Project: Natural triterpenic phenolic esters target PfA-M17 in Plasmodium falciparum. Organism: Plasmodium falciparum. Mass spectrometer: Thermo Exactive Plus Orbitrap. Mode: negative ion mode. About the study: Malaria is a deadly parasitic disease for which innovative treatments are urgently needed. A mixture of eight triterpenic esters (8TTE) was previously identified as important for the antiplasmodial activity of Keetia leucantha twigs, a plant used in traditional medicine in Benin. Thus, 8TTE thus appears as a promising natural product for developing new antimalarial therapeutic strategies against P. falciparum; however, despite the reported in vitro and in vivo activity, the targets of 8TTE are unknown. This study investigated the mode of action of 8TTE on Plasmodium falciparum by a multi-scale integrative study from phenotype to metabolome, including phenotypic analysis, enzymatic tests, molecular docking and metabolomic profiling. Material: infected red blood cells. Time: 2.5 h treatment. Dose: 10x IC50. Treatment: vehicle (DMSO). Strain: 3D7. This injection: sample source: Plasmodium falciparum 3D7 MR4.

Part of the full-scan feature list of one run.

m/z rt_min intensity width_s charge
496.943 13.74 7.3e5 6 -
729.305 13.74 6.2e5 10 -
304.079 13.74 6.0e5 5 -
317.099 13.74 5.0e5 6 -
465.358 13.75 1.0e6 11 -
174.968 13.75 4.8e5 3 -
553.341 13.76 1.1e6 11 -
403.832 13.77 2.5e6 27 -
133.014 13.77 1.1e6 25 -
422.026 13.78 8.6e5 9 1
174.940 13.79 1.1e6 5 -
166.975 13.79 9.1e5 2 -
548.867 13.79 8.0e5 18 -
337.105 13.80 5.3e5 5 -
159.066 13.81 2.9e6 6 1
268.132 13.81 1.9e6 9 1
514.953 13.82 1.7e6 6 -
130.944 13.82 6.4e5 69 -
414.045 13.82 6.0e5 3 -
588.075 13.82 4.9e5 5 -
839.049 13.82 4.8e5 5 -
338.989 13.83 3.1e6 6 1
465.032 13.83 5.6e5 5 -
264.942 13.84 1.5e6 3 -
663.086 13.84 7.8e5 5 1
518.903 13.85 9.7e5 5 -
271.057 13.85 5.7e5 5 -
442.017 13.86 3.6e6 5 1
578.959 13.86 3.4e6 5 1
617.981 13.86 1.3e6 5 1
754.923 13.86 8.4e5 5 1
202.108 13.86 4.8e5 15 1
176.926 13.88 1.1e6 4 -
303.083 13.90 3.3e6 7 -
176.935 13.90 2.1e6 5 -
352.900 13.90 1.3e6 6 -
500.963 13.90 5.9e5 3 -
528.864 13.90 5.1e5 6 -
401.051 13.92 2.0e6 5 1
140.967 13.92 1.5e6 5 -
